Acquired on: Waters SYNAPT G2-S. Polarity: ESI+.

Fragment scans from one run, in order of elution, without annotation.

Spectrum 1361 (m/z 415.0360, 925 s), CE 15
> 20 %: 326.9561 / 326.9667 / 327.9625 / 384.9550 / 400.9815
5–20 %: 142.0648 / 283.2613 / 298.9208 / 324.9862 / 328.3608 / 328.9547 / 328.9668 / 328.9747 / 344.9790 / 359.3175 / 385.6640 / 388.7130 / 415.0354

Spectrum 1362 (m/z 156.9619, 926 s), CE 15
> 20 %: 110.0722 / 128.0656 / 143.0665 / 155.0262

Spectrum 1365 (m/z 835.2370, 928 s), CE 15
> 20 %: 147.0663 / 221.0849 / 222.0858 / 266.9968 / 267.9986 / 281.0523 / 282.0517 / 283.0499 / 341.0146 / 355.0696 / 356.0696 / 357.0690 / 358.0688 / 835.2383
5–20 %: 281.0448 / 284.0489 / 402.9795 / 431.0861

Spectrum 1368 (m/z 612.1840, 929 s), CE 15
> 20 %: 221.0846 / 279.7885 / 355.0741 / 357.0634 / 357.0713
5–20 %: 222.0856 / 266.9944 / 267.0018 / 267.9991 / 269.0006 / 281.0520 / 282.0496 / 282.0597 / 355.0661 / 356.0660 / 356.0751 / 402.9813 / 417.0437

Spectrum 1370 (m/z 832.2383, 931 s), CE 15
> 20 %: 147.0657 / 221.0844 / 266.9984 / 281.0514 / 341.0186 / 355.0693 / 356.0708
5–20 %: 207.0326 / 222.0841 / 282.0518 / 283.0477 / 326.9684 / 357.0647 / 400.9823 / 415.0351 / 429.0872 / 503.1071 / 832.2361

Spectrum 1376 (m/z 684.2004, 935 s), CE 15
> 20 %: 147.0654 / 207.0318 / 221.0844 / 266.9984 / 281.0508 / 341.0169 / 342.0180 / 343.0141 / 355.0697 / 429.0887 / 430.0912
5–20 %: 208.0326 / 222.0850 / 324.9865 / 356.0688 / 400.9849 / 429.0801 / 431.0869

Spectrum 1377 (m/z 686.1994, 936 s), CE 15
> 20 %: 147.0641 / 207.0349 / 209.0332 / 221.0853 / 266.9961 / 268.9994 / 341.0184 / 342.0181 / 343.0149 / 355.0696 / 356.0706 / 429.0849 / 430.0912 / 686.1987
5–20 %: 207.0293 / 357.0712 / 431.0813 / 431.0935

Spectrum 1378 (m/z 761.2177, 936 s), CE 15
> 20 %: 207.0318 / 221.0855 / 281.0503 / 282.0525 / 283.0479 / 341.0181 / 343.0137 / 431.0845
5–20 %: 147.0662 / 222.0856 / 223.0833 / 266.9996 / 282.0453 / 342.0146 / 357.0652 / 417.0311 / 505.1028 / 761.2189

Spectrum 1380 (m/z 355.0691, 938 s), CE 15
> 20 %: 250.9659 / 251.9658 / 266.9965 / 267.9991 / 268.9965 / 324.9861 / 326.9641
5–20 %: 145.8737 / 210.1875 / 222.9366 / 223.9327 / 252.9486 / 267.0043 / 267.9913 / 324.9764 / 327.0022 / 341.0133 / 341.0231

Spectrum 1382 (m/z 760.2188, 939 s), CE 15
> 20 %: 207.0324 / 221.0845 / 281.0518 / 282.0519 / 283.0481 / 341.0173 / 342.0187 / 343.0159 / 540.8040
5–20 %: 147.0651 / 149.0439 / 221.0891 / 222.0864 / 266.9972 / 326.9642 / 355.0688 / 416.0399 / 504.1068

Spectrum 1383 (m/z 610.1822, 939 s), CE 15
> 20 %: 103.8883 / 147.0658 / 221.0838 / 266.9995 / 281.0502 / 355.0620 / 355.0699 / 356.0713 / 357.0671 / 400.9843
5–20 %: 149.0445 / 222.0877 / 268.9957 / 326.9667 / 356.0627 / 356.0793 / 358.0735 / 446.0292

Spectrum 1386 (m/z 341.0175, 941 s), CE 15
> 20 %: 296.9192 / 326.9663
5–20 %: 211.9129 / 240.2312 / 294.9376 / 324.9880 / 325.9867 / 327.9680
≤ 5 %: 127.9534 / 156.0796 / 192.9802 / 208.0089 / 230.1302 / 238.9333 / 276.7501 / 310.9356 / 326.4047 / 328.9690

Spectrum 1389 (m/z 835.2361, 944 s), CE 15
> 20 %: 147.0654 / 207.0328 / 221.0838 / 268.9934 / 281.0516 / 283.0501 / 341.0169 / 355.0687 / 356.0678 / 357.0637 / 358.0631 / 563.5090
5–20 %: 222.0858 / 266.9955 / 282.0551 / 357.0753 / 564.5049 / 835.2252

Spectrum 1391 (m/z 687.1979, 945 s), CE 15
> 20 %: 147.0652 / 207.0321 / 209.0310 / 221.0823 / 267.0016 / 281.0504 / 311.8866 / 341.0170 / 342.0170 / 343.0157 / 344.0219 / 356.0676 / 357.0670 / 429.0858 / 431.0865 / 432.0895 / 687.1951
5–20 %: 268.9923

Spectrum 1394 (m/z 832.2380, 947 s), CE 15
> 20 %: 221.0846 / 266.9990 / 281.0508 / 341.0170 / 355.0694 / 356.0699 / 357.0694
5–20 %: 147.0662 / 149.0442 / 207.0324 / 282.0516 / 326.9669 / 342.0180 / 400.9838 / 415.0352 / 416.0377 / 424.0972 / 832.2443

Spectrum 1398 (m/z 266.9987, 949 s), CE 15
> 20 %: 117.8797 / 149.9734 / 252.9521
5–20 %: 122.9757 / 128.1454 / 148.9479 / 178.9668 / 180.1783 / 180.9448 / 190.9989 / 195.0152 / 212.1470 / 222.9362 / 248.9860 / 250.9654 / 250.9712 / 252.9395 / 252.9635

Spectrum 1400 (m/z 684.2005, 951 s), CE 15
> 20 %: 207.0319 / 221.0842 / 266.9984 / 341.0173 / 342.0161 / 343.0147 / 355.0696 / 429.0874 / 430.0869
5–20 %: 147.0662 / 222.0822 / 281.0483 / 307.3466 / 324.9848 / 356.0692 / 400.9813 / 431.0849 / 684.2020

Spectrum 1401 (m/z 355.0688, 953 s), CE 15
> 20 %: 250.9671 / 266.9944 / 267.0030 / 324.9879 / 326.9676 / 341.0200
5–20 %: 176.1441 / 245.7228 / 251.9673 / 252.9629 / 252.9719 / 269.9950 / 280.2982 / 285.0100 / 294.9435 / 324.9770 / 326.9578 / 355.0666

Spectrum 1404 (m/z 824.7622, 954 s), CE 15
> 20 %: 537.4877 / 551.4915 / 551.5029 / 552.4998 / 552.5142
5–20 %: 250.7842 / 523.4609 / 523.4718 / 524.4589 / 524.4810 / 538.4835 / 549.4844 / 550.4827 / 550.4960 / 565.5063 / 565.5220 / 578.5172 / 581.5475

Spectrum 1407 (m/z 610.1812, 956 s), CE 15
> 20 %: 221.0856 / 266.9993 / 281.0508 / 355.0680 / 356.0682 / 357.0666
5–20 %: 147.0642 / 250.9673 / 267.9956 / 282.0502 / 283.0493 / 308.0933 / 356.0763 / 384.9510 / 400.9800 / 400.9888 / 401.9813 / 610.1840

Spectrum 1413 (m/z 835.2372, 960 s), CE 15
> 20 %: 147.0655 / 207.0315 / 221.0843 / 222.0865 / 266.9977 / 268.9950 / 281.0483 / 282.0523 / 283.0482 / 355.0609 / 355.0688 / 356.0657 / 356.0749 / 357.0670 / 537.4894 / 563.5004 / 577.5178 / 835.2325

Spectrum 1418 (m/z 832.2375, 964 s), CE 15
> 20 %: 221.0841 / 266.9978 / 281.0509 / 341.0163 / 355.0684 / 356.0706
5–20 %: 147.0668 / 207.0317 / 222.0851 / 282.0520 / 283.0497 / 342.0175 / 357.0654 / 400.9840 / 415.0372 / 416.0355 / 429.0878 / 832.2405

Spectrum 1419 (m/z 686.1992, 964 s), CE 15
> 20 %: 147.0659 / 207.0338 / 208.0330 / 221.0849 / 222.0853 / 266.9982 / 268.9961 / 281.0501 / 282.0497 / 341.0184 / 342.0166 / 343.0146 / 344.0155 / 355.0684 / 430.0883 / 431.0887 / 686.2001
5–20 %: 356.0675

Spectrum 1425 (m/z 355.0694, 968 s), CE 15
> 20 %: 250.9674 / 266.9977 / 324.9873 / 326.9659 / 326.9990
5–20 %: 149.0221 / 191.0027 / 251.9698 / 252.9685 / 268.0032 / 287.7385 / 296.9236 / 312.2545 / 323.2051 / 324.3373 / 324.9932 / 341.0228 / 355.0690

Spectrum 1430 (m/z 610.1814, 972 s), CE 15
> 20 %: 221.0832 / 266.9984 / 281.0502 / 355.0700 / 356.0712 / 400.9824
5–20 %: 147.0657 / 222.0835 / 265.0206 / 267.9972 / 268.9962 / 282.0497 / 283.0471 / 356.0648 / 357.0634 / 357.0712 / 402.9813 / 610.1830

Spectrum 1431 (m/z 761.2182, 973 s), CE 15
> 20 %: 147.0654 / 221.0843 / 266.9988 / 281.0517 / 282.0507 / 283.0488 / 284.0512 / 328.9603 / 341.0214 / 342.0161 / 343.0112 / 343.0193 / 344.0174 / 357.0657 / 761.2178
5–20 %: 341.0128 / 431.0858 / 505.1062

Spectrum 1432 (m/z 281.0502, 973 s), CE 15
> 20 %: 178.9625 / 192.9783 / 207.0318 / 222.9382 / 230.9597 / 231.7353 / 248.9884 / 249.9883 / 250.9681 / 250.9865 / 252.9510 / 265.0181 / 267.0002 / 281.0495
5–20 %: 179.0033 / 206.9964 / 252.9720 / 266.9941

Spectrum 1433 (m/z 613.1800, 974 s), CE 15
> 20 %: 147.0675 / 149.0450 / 168.1412 / 221.0834 / 222.0869 / 223.0804 / 224.0833 / 266.9986 / 267.9992 / 268.9968 / 281.0446 / 281.0515 / 283.0471 / 355.0721 / 357.0651 / 358.0693 / 359.0623 / 417.0367

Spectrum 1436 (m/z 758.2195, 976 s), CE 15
> 20 %: 147.0661 / 221.0851 / 281.0513 / 282.0517 / 341.0183
5–20 %: 149.0455 / 207.0325 / 266.9987 / 283.0481 / 326.9658 / 342.0168 / 343.0157 / 355.0700 / 415.0359 / 429.0868 / 503.1046 / 504.1059 / 758.2202

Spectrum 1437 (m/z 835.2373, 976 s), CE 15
> 20 %: 147.0663 / 207.0332 / 221.0836 / 222.0856 / 266.9992 / 268.9991 / 281.0512 / 282.0463 / 282.0536 / 283.0477 / 283.0556 / 343.0156 / 355.0691 / 356.0696 / 357.0652 / 565.5164 / 835.2374
5–20 %: 358.0656

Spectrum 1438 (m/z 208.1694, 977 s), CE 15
> 20 %: 176.1062 / 178.1224 / 192.1382 / 193.1446 / 208.1697
5–20 %: 122.0991 / 136.0745 / 148.0742 / 151.0999 / 162.0928 / 163.0977 / 177.1142 / 179.1194 / 193.2306 / 194.1466 / 194.1795
≤ 5 %: 121.0869 / 152.1014

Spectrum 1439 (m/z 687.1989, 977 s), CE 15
> 20 %: 147.0671 / 207.0332 / 208.0355 / 209.0311 / 221.0865 / 222.0860 / 267.9977 / 268.9954 / 283.0513 / 341.0163 / 342.0152 / 343.0154 / 355.0689 / 357.0667 / 430.0854 / 431.0887 / 432.0859 / 596.1846

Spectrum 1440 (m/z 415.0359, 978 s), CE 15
> 20 %: 326.9639
5–20 %: 243.2107 / 326.9895 / 327.9612 / 327.9712 / 328.9615 / 329.9589 / 344.9743 / 371.9331 / 384.9504 / 400.9850
≤ 5 %: 173.1400 / 244.7918 / 296.9250 / 328.9545 / 328.9689 / 382.9703 / 395.0457

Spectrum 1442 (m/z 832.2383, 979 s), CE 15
> 20 %: 147.0661 / 207.0324 / 221.0843 / 266.9999 / 281.0508 / 282.0512 / 341.0177 / 355.0696 / 356.0698
5–20 %: 222.0851 / 283.0502 / 326.9648 / 342.0190 / 357.0663 / 400.9828 / 415.0347 / 429.0907 / 832.2372

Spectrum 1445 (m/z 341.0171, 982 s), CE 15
> 20 %: 326.9641
5–20 %: 113.9502 / 240.2342 / 296.2941 / 296.9175 / 324.9867 / 325.9839 / 327.9671
≤ 5 %: 122.9809 / 202.0040 / 212.0239 / 229.9228 / 236.9520 / 240.9689 / 254.9549 / 297.9125 / 308.9506 / 327.0654

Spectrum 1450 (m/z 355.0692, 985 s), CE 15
> 20 %: 222.9366 / 250.9687 / 251.9706 / 266.9961 / 267.0042 / 267.9964 / 324.9854 / 324.9923 / 326.9608 / 326.9708
5–20 %: 178.9633 / 228.7591 / 244.0982 / 268.9999 / 293.1243 / 296.9176 / 325.9872 / 355.0669

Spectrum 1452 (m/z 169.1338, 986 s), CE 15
> 20 %: 133.0126 / 169.1373

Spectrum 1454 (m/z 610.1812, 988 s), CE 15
> 20 %: 221.0845 / 266.9986 / 281.0508 / 355.0697 / 356.0711 / 400.9868
5–20 %: 147.0662 / 207.0316 / 222.0851 / 267.9982 / 268.9944 / 282.0495 / 326.9619 / 357.0667 / 401.9873 / 415.0364 / 529.1252 / 610.1805

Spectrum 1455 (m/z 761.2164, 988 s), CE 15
> 20 %: 147.0661 / 207.0313 / 221.0840 / 281.0507 / 282.0487 / 282.0557 / 283.0473 / 326.9666 / 341.0168 / 342.0177 / 343.0157 / 431.0849 / 505.1034
5–20 %: 149.0462 / 223.0829 / 284.0452 / 356.0685 / 761.2130

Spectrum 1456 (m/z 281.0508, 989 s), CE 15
> 20 %: 105.0705 / 179.1206 / 179.8174 / 194.9951 / 202.0477 / 205.0174 / 222.9405 / 248.9878 / 250.9663 / 251.1394 / 267.0014 / 267.9986
5–20 %: 176.9859 / 193.0119 / 205.0248 / 250.9843 / 266.0216 / 281.0544

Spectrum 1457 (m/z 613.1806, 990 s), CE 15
> 20 %: 147.0681 / 221.0820 / 222.0825 / 223.0825 / 266.9975 / 267.9973 / 268.9949 / 269.0035 / 281.0473 / 282.0544 / 283.0477 / 328.9614 / 355.0703 / 356.0709 / 357.0710 / 402.9803
5–20 %: 149.0618 / 386.9514

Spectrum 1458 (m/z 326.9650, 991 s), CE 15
> 20 %: 117.0717 / 121.0663 / 160.0425 / 210.1137 / 215.0220 / 215.0282 / 233.0334 / 240.2735 / 242.1550 / 252.9443 / 253.9501 / 255.0910 / 259.0822 / 267.9979 / 271.2149 / 281.1954 / 303.2306 / 309.2521

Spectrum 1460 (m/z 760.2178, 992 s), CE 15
> 20 %: 147.0651 / 207.0324 / 221.0844 / 281.0507 / 282.0517 / 283.0487 / 341.0170 / 760.2180
5–20 %: 222.0862 / 266.9993 / 326.9657 / 342.0174 / 343.0147 / 355.0694 / 357.0688 / 429.0853 / 504.0990 / 505.1001

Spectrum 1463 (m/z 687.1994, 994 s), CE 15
> 20 %: 207.0328 / 208.0315 / 209.0288 / 221.0834 / 223.0822 / 266.9997 / 268.9960 / 281.0511 / 283.0479 / 341.0163 / 342.0169 / 343.0151 / 344.0107 / 355.0692 / 356.0679 / 357.0732 / 402.9859 / 431.0856

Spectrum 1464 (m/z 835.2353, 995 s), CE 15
> 20 %: 221.0843 / 223.0828 / 266.9989 / 281.0510 / 283.0495 / 341.0191 / 343.0146 / 355.0696 / 356.0684 / 357.0678 / 358.0677
5–20 %: 147.0667 / 207.0324 / 222.0827 / 268.0007 / 282.0543 / 342.0191 / 835.2379

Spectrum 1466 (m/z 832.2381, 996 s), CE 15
> 20 %: 221.0846 / 266.9994 / 281.0506 / 341.0164 / 355.0697 / 356.0688
5–20 %: 147.0652 / 207.0327 / 222.0854 / 282.0513 / 283.0492 / 326.9663 / 342.0188 / 357.0662 / 400.9835 / 415.0342 / 429.0882 / 832.2395

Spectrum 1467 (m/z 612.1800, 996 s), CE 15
> 20 %: 147.0646 / 149.0442 / 221.0844 / 223.0804 / 266.9979 / 267.9982 / 268.9973 / 281.0504 / 282.0504 / 283.0464 / 355.0694 / 356.0691 / 357.0690 / 402.9776
5–20 %: 222.0882 / 358.0706 / 401.9840 / 612.1800

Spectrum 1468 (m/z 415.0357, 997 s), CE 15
> 20 %: 326.9669 / 327.9648 / 328.9620 / 384.9550 / 415.0377
5–20 %: 197.1880 / 202.8820 / 327.9753 / 328.9686 / 346.9760 / 360.3540 / 385.9509 / 386.9611 / 386.9671 / 400.9806 / 400.9918
≤ 5 %: 192.0988 / 329.9626

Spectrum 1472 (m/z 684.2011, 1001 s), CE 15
> 20 %: 147.0661 / 207.0325 / 221.0850 / 266.9990 / 281.0515 / 341.0173 / 342.0184 / 355.0696 / 429.0879 / 430.0869
5–20 %: 222.0857 / 267.9994 / 324.9858 / 343.0154 / 356.0711 / 400.9825 / 431.0869 / 684.1999

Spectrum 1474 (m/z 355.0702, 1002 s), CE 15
> 20 %: 250.9681 / 267.0005 / 285.0105 / 294.9498 / 324.9852 / 324.9937 / 325.9871 / 326.9659
5–20 %: 252.9634 / 253.1492 / 265.0265 / 267.9979 / 268.9961 / 296.9190 / 310.9713 / 324.0100 / 339.1822 / 341.0136

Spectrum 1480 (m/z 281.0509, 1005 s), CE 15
> 20 %: 122.0617 / 178.9629 / 178.9686 / 179.0011 / 191.9750 / 192.0026 / 192.9823 / 202.0469 / 206.9925 / 222.9350 / 248.9887 / 249.9890 / 250.9690 / 250.9750 / 250.9864 / 265.0203 / 266.9982 / 267.0041

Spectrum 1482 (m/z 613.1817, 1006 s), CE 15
> 20 %: 149.0459 / 221.0875 / 222.0861 / 223.0774 / 266.9992 / 267.9999 / 268.9945 / 269.0022 / 281.0517 / 282.0512 / 283.0498 / 328.9641 / 355.0693 / 356.0714 / 357.0652 / 358.0692 / 402.9804 / 402.9905

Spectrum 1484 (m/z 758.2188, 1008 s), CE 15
> 20 %: 147.0657 / 221.0847 / 281.0510 / 282.0510 / 341.0171
5–20 %: 207.0322 / 222.0862 / 266.9986 / 283.0480 / 326.9645 / 342.0176 / 343.0149 / 355.0697 / 415.0345 / 429.0888 / 430.0873 / 503.1042 / 758.2288

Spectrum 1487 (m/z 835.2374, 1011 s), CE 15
> 20 %: 221.0811 / 221.0881 / 222.0881 / 223.0807 / 266.9992 / 267.9983 / 281.0544 / 282.0523 / 283.0557 / 341.0179 / 343.0139 / 355.0703 / 356.0693 / 357.0675 / 358.0666 / 835.2323
5–20 %: 147.0653 / 342.0236

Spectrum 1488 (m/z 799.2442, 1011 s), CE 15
> 20 %: 125.0014 / 184.0765 / 188.1262 / 217.1635 / 219.0605 / 341.3065 / 355.0704 / 357.0668 / 516.4777 / 524.4774 / 577.8365 / 614.1171 / 633.7124 / 747.2775 / 754.7999 / 761.6159 / 773.7996 / 774.6526

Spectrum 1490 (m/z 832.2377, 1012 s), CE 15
> 20 %: 221.0843 / 266.9992 / 281.0514 / 282.0515 / 341.0175 / 355.0694 / 356.0703 / 357.0670
5–20 %: 147.0657 / 207.0327 / 222.0853 / 283.0495 / 326.9656 / 342.0215 / 400.9825 / 415.0362 / 429.0859 / 832.2401

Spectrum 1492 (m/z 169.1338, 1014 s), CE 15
> 20 %: 113.0703 / 128.0615 / 141.0719

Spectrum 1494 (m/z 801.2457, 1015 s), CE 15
> 20 %: 109.1006 / 112.8958 / 114.8950 / 184.0714 / 184.0783 / 221.0901 / 283.2673 / 286.0784 / 369.1355 / 532.2493 / 590.4462 / 639.5944 / 679.2308 / 694.5428 / 701.5291 / 773.2830 / 784.5246 / 787.5698

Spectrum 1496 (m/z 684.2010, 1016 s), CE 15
> 20 %: 147.0658 / 207.0326 / 221.0843 / 266.9993 / 281.0513 / 341.0172 / 342.0176 / 343.0171 / 355.0680 / 429.0881 / 430.0882
5–20 %: 222.0862 / 268.0012 / 324.9847 / 356.0699 / 400.9850 / 431.0860 / 684.2023

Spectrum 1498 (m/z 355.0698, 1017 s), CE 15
> 20 %: 222.9347 / 250.9686 / 266.9993 / 324.9805 / 324.9872
5–20 %: 131.0891 / 184.1149 / 206.9940 / 248.9952 / 250.9611 / 251.9701 / 252.9633 / 268.9975 / 325.9872 / 326.9622 / 326.9951 / 339.1811 / 341.0149

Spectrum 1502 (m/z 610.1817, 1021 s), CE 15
> 20 %: 147.0651 / 221.0842 / 266.9986 / 281.0504 / 355.0682 / 356.0689 / 357.0677 / 400.9841
5–20 %: 207.0324 / 222.0831 / 267.9993 / 268.9971 / 282.0513 / 283.0446 / 326.9671 / 401.9821 / 402.9790 / 610.1810

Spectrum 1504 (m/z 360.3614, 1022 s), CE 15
> 20 %: 268.2991 / 360.3606
5–20 %: 122.9832 / 170.9928 / 225.1812 / 237.8457 / 243.0761 / 269.3043 / 283.1461 / 319.9471 / 328.9674 / 342.0106 / 343.0144 / 345.3900
≤ 5 %: 171.0929 / 179.8232 / 195.1051 / 296.9131

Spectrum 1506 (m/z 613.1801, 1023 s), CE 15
> 20 %: 147.0641 / 221.0843 / 222.0864 / 223.0827 / 266.9987 / 268.9933 / 269.0009 / 283.0488 / 355.0677 / 356.0693 / 357.0655
5–20 %: 268.0052 / 281.0575 / 282.0510 / 328.9622 / 358.0636 / 402.9777 / 402.9877

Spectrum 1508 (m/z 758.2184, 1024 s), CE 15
> 20 %: 147.0659 / 221.0846 / 281.0508 / 282.0512 / 341.0172
5–20 %: 149.0441 / 207.0323 / 266.9973 / 283.0487 / 326.9647 / 342.0176 / 343.0137 / 355.0680 / 415.0352 / 429.0876 / 503.1046 / 504.1079 / 758.2137

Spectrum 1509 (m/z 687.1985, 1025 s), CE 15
> 20 %: 147.0659 / 207.0325 / 221.0849 / 222.0846 / 266.9989 / 281.0529 / 283.0479 / 341.0170 / 342.0192 / 343.0139 / 343.0230 / 356.0732 / 357.0625 / 358.0671 / 430.0901 / 431.0845 / 432.0858 / 687.1965

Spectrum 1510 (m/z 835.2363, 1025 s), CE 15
> 20 %: 147.0670 / 207.0330 / 221.0848 / 222.0853 / 223.0798 / 267.0002 / 268.9967 / 281.0479 / 281.0536 / 282.0495 / 283.0491 / 341.0233 / 342.0183 / 355.0688 / 356.0715 / 357.0679 / 835.2365
5–20 %: 326.9646

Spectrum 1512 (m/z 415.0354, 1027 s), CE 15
> 20 %: 326.9655 / 327.9688 / 328.9620 / 415.0372
5–20 %: 147.0673 / 343.2806 / 370.9382 / 384.9479 / 384.9569 / 400.9794
≤ 5 %: 119.0882 / 182.1083 / 297.2831 / 329.9642 / 380.2938 / 385.9492 / 398.8380 / 400.3996

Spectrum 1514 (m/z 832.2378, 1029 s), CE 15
> 20 %: 221.0840 / 266.9996 / 281.0512 / 341.0172 / 355.0691 / 832.2399
5–20 %: 147.0663 / 207.0321 / 222.0856 / 282.0505 / 283.0503 / 326.9643 / 356.0658 / 356.0746 / 357.0669 / 400.9835 / 415.0366 / 429.0861

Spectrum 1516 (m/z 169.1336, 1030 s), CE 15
> 20 %: 111.0550 / 125.0678 / 157.0836

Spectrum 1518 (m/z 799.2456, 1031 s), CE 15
> 20 %: 237.0329 / 237.9867
5–20 %: 110.0721 / 133.0605 / 222.0875 / 237.2497 / 266.9992 / 282.1384 / 297.2341 / 334.6884 / 349.1371 / 355.0615 / 453.3602 / 523.4716 / 577.0397 / 748.9135 / 773.6652 / 775.6046

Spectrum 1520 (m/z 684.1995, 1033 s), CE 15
> 20 %: 147.0661 / 207.0320 / 221.0840 / 266.9991 / 281.0517 / 341.0171 / 342.0187 / 355.0699 / 429.0867 / 430.0871
5–20 %: 149.0449 / 222.0846 / 324.9849 / 343.0149 / 356.0680 / 400.9843 / 431.0879 / 684.2015

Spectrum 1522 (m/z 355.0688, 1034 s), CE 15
> 20 %: 250.9667 / 266.9986 / 267.0080 / 281.8313 / 324.9885 / 327.0024 / 339.1849
5–20 %: 154.1245 / 157.1032 / 183.0823 / 222.9350 / 251.9690 / 252.9675 / 304.2127 / 321.1990 / 326.9674 / 340.9749 / 341.1975

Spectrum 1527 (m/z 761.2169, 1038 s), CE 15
> 20 %: 147.0677 / 207.0312 / 221.0850 / 222.0842 / 281.0509 / 282.0516 / 283.0480 / 284.0475 / 341.0133 / 342.0175 / 343.0133 / 355.0675 / 357.0679 / 761.2151
5–20 %: 223.0818 / 266.9977 / 341.0206 / 431.0866

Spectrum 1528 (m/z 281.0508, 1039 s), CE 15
> 20 %: 108.0811 / 191.0013 / 191.1150 / 202.0488 / 222.9358 / 248.9855 / 248.9936 / 249.9927 / 250.9637 / 250.9705 / 251.9710 / 265.0196 / 266.9968 / 268.9793
5–20 %: 150.0933 / 164.9851 / 228.1115 / 234.1957
